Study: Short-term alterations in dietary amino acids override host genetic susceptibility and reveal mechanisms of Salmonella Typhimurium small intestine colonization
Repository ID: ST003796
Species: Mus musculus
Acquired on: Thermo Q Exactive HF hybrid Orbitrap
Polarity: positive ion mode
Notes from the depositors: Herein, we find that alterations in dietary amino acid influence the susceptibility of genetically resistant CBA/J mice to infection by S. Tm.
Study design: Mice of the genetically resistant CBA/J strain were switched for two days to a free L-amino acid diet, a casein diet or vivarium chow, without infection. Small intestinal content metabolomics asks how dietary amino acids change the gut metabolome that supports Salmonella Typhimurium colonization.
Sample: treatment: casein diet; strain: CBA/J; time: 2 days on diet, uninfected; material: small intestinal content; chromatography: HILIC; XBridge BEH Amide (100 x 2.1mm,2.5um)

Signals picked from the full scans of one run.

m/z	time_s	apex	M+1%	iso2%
401.2871	387	1.7e6	20	-
294.1421	387	9.7e5	-	-
367.1434	387	7.2e5	15	-
555.2538	388	1.4e6	-	-
300.0988	388	5.4e5	10	-
367.1951	388	5.3e5	17	-
338.1684	388	5.2e5	-	-
334.1396	388	5.1e5	17	-
486.3650	388	5.1e5	30	-
280.1292	388	3.2e6	15	-
539.2800	388	1.8e6	25	-
272.1604	388	1.1e6	-	-
472.3494	388	1.0e6	27	-
662.3531	388	7.9e5	33	25
346.1372	388	6.9e5	26	-
553.2956	388	6.3e5	25	-
368.2291	388	6.0e5	21	-
340.1842	388	8.5e5	-	-
318.2023	388	8.3e5	-	-
497.1336	388	7.5e5	20	-
480.2605	388	6.9e5	31	64
277.0894	389	1.3e6	11	-
517.2981	389	9.8e5	-	-
533.2718	389	7.1e5	24	-
468.2429	389	7.0e5	24	-
324.1553	389	6.2e5	20	-
666.3431	389	4.8e5	-	-
519.1157	389	8.0e5	26	-
313.1561	389	5.4e5	-	-
204.0561	389	3.3e6	3	-
118.0862	389	2.0e6	-	-
219.0266	389	5.4e5	-	-
339.1639	389	3.2e6	16	-
290.1710	389	2.6e6	12	-
316.1867	389	2.0e6	-	-
261.1445	389	1.9e6	13	-
317.1819	389	1.6e6	14	-
244.0792	389	9.8e5	-	-
514.2304	389	9.3e5	24	-
328.1389	389	6.3e5	-	-
283.1264	389	5.8e5	12	-
345.2132	389	4.7e5	-	-
539.1597	390	2.3e6	21	-
384.1143	390	2.1e6	18	-
407.2652	390	8.7e5	21	-
330.2022	390	7.6e5	14	-
243.1340	390	7.2e5	14	-
187.1078	390	3.6e6	-	-
492.2488	390	1.0e6	-	-
545.2541	390	9.1e5	-	-
359.2287	390	7.3e5	22	-
495.2449	390	6.6e5	32	-
517.1777	390	6.1e5	22	-
205.0570	390	7.0e5	-	-
86.0968	390	6.0e5	-	-
592.3065	391	3.2e6	25	5
331.1975	391	2.0e6	16	-
571.3278	391	1.2e6	15	-
639.3710	391	1.2e6	-	-
524.2693	391	9.9e5	24	-
132.1019	391	9.6e5	-	-
502.2871	391	9.1e5	21	-
381.2107	391	8.2e5	17	-
510.2538	391	8.1e5	-	-
661.3529	391	8.1e5	-	-
182.0813	391	6.3e5	-	-
334.1971	391	5.5e5	16	-
343.1975	391	8.4e5	-	-
233.0632	391	6.6e5	-	-
281.1132	391	5.3e5	18	-
336.1546	391	4.6e5	19	-
295.1289	391	2.2e6	14	-
383.1899	391	9.9e5	18	-
439.2164	392	4.9e5	21	-
389.2393	392	7.9e5	-	-
353.1794	393	9.4e5	-	-
659.3010	393	5.8e5	37	-
906.4404	393	5.8e5	39	17
486.1993	393	1.6e6	20	-
411.2213	393	1.4e6	21	-
488.2715	393	1.3e6	24	-
523.2852	393	1.1e6	23	-
284.1007	393	6.7e5	-	-
438.2323	393	5.6e5	22	-
326.1686	394	2.1e6	-	-
365.1798	394	8.6e5	-	-
464.2174	394	1.4e6	17	5
501.3030	394	7.7e5	24	-
213.1234	394	3.8e6	-	-
304.1867	394	2.0e6	-	-
402.2347	395	1.4e6	19	-
452.2479	396	2.4e6	22	-
687.4033	396	8.8e5	39	-
460.2764	396	1.7e6	23	-
424.2165	396	1.6e6	-	-
212.1047	396	7.7e5	9	-
273.0879	396	5.6e5	-	-
455.2400	396	5.1e5	28	-
462.2321	396	4.8e5	25	-
495.2623	396	6.6e5	15	-
430.2660	397	1.7e6	23	-
286.1760	397	4.7e5	-	-
494.2585	397	3.1e6	-	-
116.0706	397	3.1e6	-	-
241.1159	397	2.6e6	10	-
267.1339	397	1.6e6	13	-
359.1324	397	1.3e6	18	-
544.2412	397	6.3e5	21	-
275.1001	397	6.2e5	-	-
337.1505	397	1.3e6	-	-
354.1634	397	1.2e6	16	-
504.3180	397	1.1e6	-	-
468.2429	397	6.6e5	23	-
401.2870	398	8.0e5	-	-
472.2766	398	2.8e6	23	4
251.1060	398	2.0e6	10	5
425.2007	398	4.7e5	-	-
334.1971	398	5.9e5	18	-
312.1529	399	2.6e6	11	-
417.2342	399	5.9e5	22	-
345.2131	399	5.7e5	19	-
482.2222	399	4.8e5	21	-
522.2594	399	5.0e5	-	-
290.1710	399	3.1e6	15	-
884.4382	399	8.7e5	-	-
477.3051	399	7.8e5	55	-
332.1815	399	3.0e6	15	-
375.1873	399	8.5e5	18	-
378.1696	399	7.9e5	15	-
120.0808	399	6.1e5	-	-
403.2187	400	7.0e5	-	-
219.0266	400	8.0e5	-	-
414.0454	400	7.2e5	-	-
244.0792	400	7.1e5	-	-
294.0031	400	5.6e5	-	-
383.1159	400	3.8e6	14	4
198.0973	400	1.8e6	-	-
324.1544	400	8.9e5	13	-
358.1971	400	6.0e5	-	-
173.0922	400	5.9e5	-	-
895.4290	400	5.8e5	82	-
180.0867	400	5.6e5	-	-
443.2500	400	5.4e5	31	-
346.1972	401	2.3e6	-	-
446.2609	401	1.0e6	23	-
330.1659	401	5.6e5	-	-
415.2186	401	5.0e5	-	-
587.3397	401	5.7e5	26	-
278.1169	401	5.2e5	-	-
344.1816	401	3.6e6	15	-
366.1660	401	1.2e6	20	-
510.3035	401	1.0e6	26	-
357.2131	401	1.0e6	20	-
884.9396	401	9.1e5	57	-
489.2554	401	8.8e5	21	-
461.2604	401	6.1e5	20	-
474.2559	401	5.2e5	17	-
302.1710	401	2.1e6	-	-
376.1537	401	4.8e5	-	-
318.1659	402	2.0e6	14	-
247.1289	402	1.5e6	-	-
387.2237	402	8.4e5	19	-
207.0799	403	2.5e6	9	6
333.1554	403	2.5e6	19	-
498.3398	403	1.1e6	25	-
340.1479	403	8.6e5	-	-
694.3882	403	5.5e5	40	-
92.0372	403	4.9e5	-	-
616.3664	403	3.1e6	29	7
229.0618	403	9.7e5	-	-
359.2288	403	7.4e5	26	-
409.2058	403	7.4e5	-	-
407.2652	403	7.2e5	29	-
381.2107	403	6.9e5	18	-
389.2029	403	6.1e5	20	18
369.1744	403	4.9e5	-	-
353.1794	403	8.6e5	-	-
638.3484	404	1.3e6	29	6
252.0777	404	8.1e5	-	-
197.0898	404	2.2e6	8	-
334.1395	404	2.1e6	17	-
260.1605	404	1.7e6	-	-
129.1022	404	5.2e5	-	-
277.0894	404	3.8e6	-	-
282.1424	404	1.3e6	12	-
141.0659	404	6.7e5	-	-
189.1234	404	5.4e5	-	-
70.0651	405	5.0e5	-	-
230.0959	406	3.9e6	10	5
362.1921	406	1.1e6	-	-
188.1112	406	3.2e6	4	-
731.3543	406	1.9e6	36	6
368.0730	406	1.1e6	13	-
486.3651	406	9.3e5	27	-
691.1748	406	8.1e5	22	-
320.1816	407	7.7e5	-	-
148.0428	409	1.6e6	-	-
447.2449	409	4.9e5	24	-
136.0619	409	1.2e6	-	-
488.2505	409	4.7e5	-	-
294.1449	410	2.7e6	14	-
262.1479	410	1.1e6	-	-
489.2667	410	1.1e6	22	-
345.2133	410	4.7e5	25	-
214.1268	410	1.0e6	-	-
283.1290	410	8.2e5	15	-
127.0502	410	4.6e5	-	-
429.2344	411	4.9e5	24	-
559.3087	411	1.1e6	28	5
276.1443	411	9.0e5	15	-
304.1867	412	8.0e5	-	-
258.1450	412	2.5e6	-	-
430.2661	412	9.7e5	18	-
620.9635	412	6.5e5	11	29
617.2780	412	6.0e5	-	-
332.1816	412	1.9e6	-	-
120.0114	412	1.3e6	4	5
377.1918	412	1.3e6	-	-
323.0036	412	8.1e5	-	-
219.0105	413	2.2e6	4	-
616.8191	413	1.8e6	63	-
312.1111	413	5.6e5	-	-
176.0919	414	1.1e6	7	-
212.1031	414	6.1e5	13	-
247.1401	414	3.4e6	10	-
501.3032	414	9.4e5	23	-
302.1711	414	6.3e5	-	-
617.8222	415	4.9e5	-	-
797.4514	415	5.0e5	45	-
449.2065	415	1.2e6	21	-
219.1340	416	1.8e6	-	-
530.2823	416	1.3e6	25	-
192.0326	416	4.7e5	-	-
240.0360	416	1.2e6	8	9
395.1926	416	4.8e5	21	-
276.1555	416	2.6e6	-	-
661.2676	416	5.3e5	28	-
361.2081	417	7.0e5	-	-
433.2294	417	4.8e5	-	-
458.3086	417	3.4e6	20	3
295.1290	417	3.3e6	15	-
229.1185	417	2.1e6	10	-
317.1820	417	1.5e6	-	-
342.1296	417	1.3e6	15	-
258.1086	417	1.3e6	11	-
298.1374	417	7.5e5	14	-
269.1108	417	6.0e5	11	-
239.1027	418	2.0e6	13	-
281.1132	418	1.0e6	19	-
322.2125	418	9.8e5	20	-
407.2291	418	5.5e5	-	-
510.3037	418	2.6e6	25	3
268.1268	418	8.4e5	-	-
373.2809	418	8.3e5	21	-
278.1170	418	1.1e6	12	4
331.1975	418	9.4e5	19	-
581.3407	418	4.9e5	31	-
228.1344	419	4.7e5	13	-
354.2135	419	1.2e6	18	-
348.1765	419	7.4e5	19	-
391.2186	420	9.8e5	18	-
90.0553	420	9.1e5	-	-
279.1009	420	6.7e5	-	-
377.2142	420	7.3e5	16	-
133.0738	421	2.2e6	-	-
455.2399	421	9.8e5	-	-
856.4406	421	7.6e5	37	14
333.1767	421	6.7e5	15	-
421.2402	421	6.7e5	-	-
237.0903	421	5.6e5	16	-
603.2937	421	5.6e5	73	-
460.2400	422	1.1e6	23	-
290.1709	422	3.2e6	14	-
136.0482	422	8.4e5	-	-
154.0587	423	1.5e6	-	-
389.2029	423	1.0e6	-	-
217.1296	423	5.7e5	-	-
198.0890	423	1.7e6	-	-
390.1868	423	6.9e5	24	-
423.2711	423	3.5e6	22	-
525.2851	423	1.8e6	16	-
320.1814	423	1.0e6	13	-
260.1604	423	8.8e5	16	-
131.6931	423	6.7e5	-	-
285.1280	423	6.7e5	17	-
132.4620	423	6.4e5	-	-
114.0662	424	1.5e6	-	-
626.2666	424	5.1e5	31	-
264.1434	425	8.0e5	-	-
418.2295	425	5.5e5	-	-
375.1872	425	2.7e6	17	-
205.1184	425	2.5e6	-	-
133.0738	425	3.4e6	-	-
686.4639	425	5.7e5	-	-
448.2512	426	5.5e5	-	-
685.4604	426	1.7e6	-	-
461.2240	427	8.8e5	-	-
387.2712	427	1.1e6	22	-
396.1765	427	9.6e5	-	-
132.0812	427	6.5e5	-	-
522.3074	427	4.8e5	-	-
343.1975	428	1.1e6	-	-
472.2402	428	6.0e5	-	-
895.0218	428	5.9e5	-	-
569.4021	428	5.0e5	36	-
535.8090	429	1.7e6	7	-
550.2508	429	8.5e5	27	-
501.2666	429	5.2e5	-	-
345.2131	429	9.4e5	15	-
147.0223	429	8.3e5	-	-
521.8058	429	7.7e5	-	-
187.1078	429	6.5e5	-	-
254.1111	429	1.7e6	11	-
264.1012	429	1.1e6	-	-
704.3823	429	2.4e6	-	-
471.2562	429	1.2e6	-	-
894.0188	429	1.2e6	89	-
545.7969	429	5.6e5	-	-
258.1449	429	4.8e5	-	-
118.0862	430	1.2e6	-	-
556.1552	430	1.1e6	-	-
726.3642	430	1.1e6	37	7
349.1539	430	5.3e5	-	-
424.2165	430	4.9e5	-	-
373.2080	430	4.7e5	-	-
269.1244	430	2.5e6	11	-
400.2190	430	4.9e5	26	-
331.1974	430	1.7e6	16	-
705.3859	430	8.5e5	20	-
393.2494	430	8.0e5	-	-
644.3362	430	5.3e5	-	-
451.2662	430	4.7e5	-	-
402.2346	430	1.8e6	19	-
388.2189	430	1.0e6	18	-
467.2500	430	6.3e5	-	-
515.2824	430	6.3e5	23	-
348.0529	431	6.0e5	-	-
314.1709	431	1.6e6	15	-
401.3122	431	1.0e6	21	-
465.2820	431	1.4e6	24	-
709.9399	431	6.0e5	76	-
789.4866	431	4.7e5	45	-
311.1237	431	2.2e6	15	-
179.0486	432	7.3e5	-	-
288.1553	432	1.4e6	-	-
430.3024	432	1.2e6	-	-
343.1691	432	1.2e6	-	-
504.3180	432	8.5e5	-	-
357.2131	432	7.8e5	20	-
700.4602	432	7.0e5	-	-
334.1971	432	5.3e5	17	-
377.1918	432	5.2e5	-	-
247.1289	432	2.0e6	11	-
310.1397	432	1.3e6	-	-
259.0054	432	8.7e5	-	-
373.2809	433	8.8e5	19	-
641.4427	433	9.3e5	-	-
312.1110	433	6.1e5	-	-
414.2346	433	5.7e5	20	-
198.0874	434	3.7e6	9	-
303.1662	434	3.2e6	14	-
578.2602	434	7.9e5	25	-
294.2176	434	5.7e5	-	-
640.4391	434	2.7e6	-	-
173.0922	435	1.8e6	-	-
304.1498	435	1.9e6	10	-
449.2241	435	1.7e6	16	-
246.1449	435	1.4e6	-	-
269.1132	435	1.0e6	15	-
433.2292	435	6.1e5	-	-
458.2607	435	4.8e5	-	-
348.1764	436	2.3e6	16	-
407.2652	436	1.1e6	-	-
362.1920	436	6.5e5	-	-
318.1659	437	2.9e6	-	-
470.3337	437	1.1e6	26	-
330.1658	437	8.4e5	15	-
203.1139	437	6.9e5	-	-
376.1713	437	1.1e6	19	-
270.1447	438	5.4e5	-	-
260.1605	439	9.3e5	14	-
391.2185	439	6.6e5	20	-
401.2870	439	5.0e5	19	-
503.2822	439	4.7e5	-	-
563.3164	439	1.0e6	65	-
306.1658	439	1.0e6	15	-
320.1815	439	1.4e6	16	-
522.8060	439	4.6e5	-	-
437.2394	440	6.6e5	26	-
716.4119	440	5.6e5	30	-
359.2650	440	2.1e6	18	-
688.3623	440	9.8e5	34	-
129.1022	440	5.2e5	-	-
278.1169	441	2.4e6	11	6
496.2877	441	9.0e5	-	-
244.1292	441	1.8e6	12	-
296.1241	441	9.6e5	14	-
419.2134	442	1.3e6	17	-
587.4126	442	1.7e6	29	6
670.3338	442	8.7e5	35	-
